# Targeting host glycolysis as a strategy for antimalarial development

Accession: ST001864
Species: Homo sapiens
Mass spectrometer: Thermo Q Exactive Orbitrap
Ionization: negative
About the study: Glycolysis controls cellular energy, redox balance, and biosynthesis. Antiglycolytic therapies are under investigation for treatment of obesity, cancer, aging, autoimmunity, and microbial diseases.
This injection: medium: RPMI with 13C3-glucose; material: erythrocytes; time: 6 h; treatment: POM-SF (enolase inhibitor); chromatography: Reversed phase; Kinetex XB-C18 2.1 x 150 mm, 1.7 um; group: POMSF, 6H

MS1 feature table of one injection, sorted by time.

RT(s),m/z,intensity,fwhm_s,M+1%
5,191.073,6.3e3,16,-
5,124.002,6.0e3,5,-
9,130.094,6.3e3,18,-
9,211.133,6.1e3,14,-
11,248.960,6.5e3,6,-
13,392.965,6.4e3,7,-
15,118.049,6.5e3,16,-
15,125.023,5.6e3,9,-
16,175.961,6.1e3,7,-
19,99.055,5.6e3,7,-
23,141.010,6.4e3,11,-
24,157.097,6.1e3,5,-
24,143.081,6.1e3,10,-
25,90.922,6.1e3,7,-
25,172.097,6.0e3,10,-
29,187.133,6.5e3,6,-
29,143.008,6.3e3,7,-
29,260.104,6.1e3,12,-
29,123.038,6.5e3,7,-
30,184.035,6.3e3,14,-
31,125.023,6.2e3,4,-
32,172.957,6.4e3,15,-
32,264.160,6.4e3,6,-
35,211.133,6.2e3,10,-
36,192.077,6.4e3,8,-
36,77.012,6.3e3,7,-
36,141.010,5.9e3,9,-
36,66.016,5.4e3,6,-
37,191.073,6.2e3,10,-
40,235.046,5.9e3,9,-
41,428.873,6.5e3,8,-
43,88.010,6.3e3,5,-
43,124.002,5.8e3,14,-
44,118.049,6.2e3,7,-
45,82.016,6.1e3,9,-
47,168.065,5.6e3,8,-
48,115.001,5.8e3,7,-
48,107.016,5.8e3,7,-
49,173.056,6.0e3,18,-
51,250.144,6.0e3,6,-
52,80.012,6.5e3,10,-
52,186.051,5.8e3,20,-
52,195.051,5.8e3,7,-
53,167.081,6.2e3,10,-
54,238.974,5.4e3,9,-
57,164.070,6.5e3,13,-
58,184.035,6.5e3,6,-
58,176.933,6.3e3,10,-
58,151.014,5.9e3,13,-
59,107.016,5.3e3,5,-
59,149.023,6.2e3,8,-
61,143.081,5.6e3,12,-
62,74.031,6.4e3,9,-
62,130.058,5.9e3,5,-
63,168.065,5.8e3,5,-
67,205.072,5.7e3,5,-
84,183.138,6.0e3,11,-
87,141.054,6.4e3,11,-
91,142.086,5.9e3,5,-
91,264.160,5.1e3,5,-
93,114.979,4.8e3,5,-
94,100.924,5.9e3,6,-
95,480.638,5.9e3,5,-
97,483.137,6.5e3,6,-
97,141.010,5.9e3,7,-
97,149.023,5.8e3,8,-
98,178.984,6.5e3,13,-
102,250.144,6.4e3,3,-
102,143.990,5.7e3,6,-
103,138.037,6.5e3,8,-
103,61.988,4.9e3,7,-
104,176.969,6.2e3,7,-
105,207.967,6.5e3,33,-
106,143.020,6.2e3,10,-
108,197.092,6.5e3,6,-
108,238.119,6.1e3,7,-
109,211.071,6.0e3,6,-
110,205.072,5.5e3,11,-
110,192.077,5.3e3,7,-
111,172.097,5.8e3,6,-
111,151.061,5.7e3,10,-
112,108.055,6.3e3,17,-
112,85.999,5.4e3,4,-
112,104.042,5.3e3,5,-
112,242.220,6.0e3,6,-
113,164.034,5.9e3,8,-
114,195.076,6.3e3,17,-
114,101.006,6.1e3,10,-
117,82.015,6.3e3,9,-
118,173.046,6.4e3,9,-
119,129.065,6.5e3,13,-
120,115.002,6.0e3,10,-
121,168.029,5.9e3,17,-
122,219.098,6.5e3,9,-
123,104.042,6.4e3,10,-
124,159.014,6.3e3,18,-
125,141.010,5.2e3,6,-
127,106.979,5.5e3,7,-
127,151.013,6.0e3,10,-
128,185.056,6.1e3,7,-
128,217.853,5.9e3,6,-
129,94.039,6.4e3,7,-
131,197.092,6.3e3,6,-
132,86.000,6.2e3,6,-
133,60.007,6.3e3,5,-
138,165.956,6.2e3,6,-
142,180.049,6.1e3,9,-
142,192.954,6.0e3,8,-
142,208.072,5.8e3,9,-
144,274.968,5.9e3,5,-
147,115.021,6.1e3,5,-
148,143.008,6.3e3,8,-
148,197.092,5.2e3,8,-
151,141.054,6.4e3,10,-
152,195.076,6.5e3,9,-
152,151.013,6.1e3,10,-
155,123.038,6.4e3,14,-
155,308.072,6.2e3,4,-
156,264.160,6.2e3,5,-
160,148.039,6.4e3,7,-
160,235.046,6.1e3,5,-
160,253.057,6.0e3,6,-
160,211.133,6.0e3,11,-
164,178.043,5.9e3,13,-
165,163.050,6.5e3,7,-
167,88.047,6.5e3,5,-
168,143.081,6.5e3,4,-
169,131.008,6.4e3,9,-
169,101.005,5.9e3,7,-
174,108.055,5.5e3,8,-
175,114.979,6.2e3,9,-
176,134.895,5.9e3,8,-
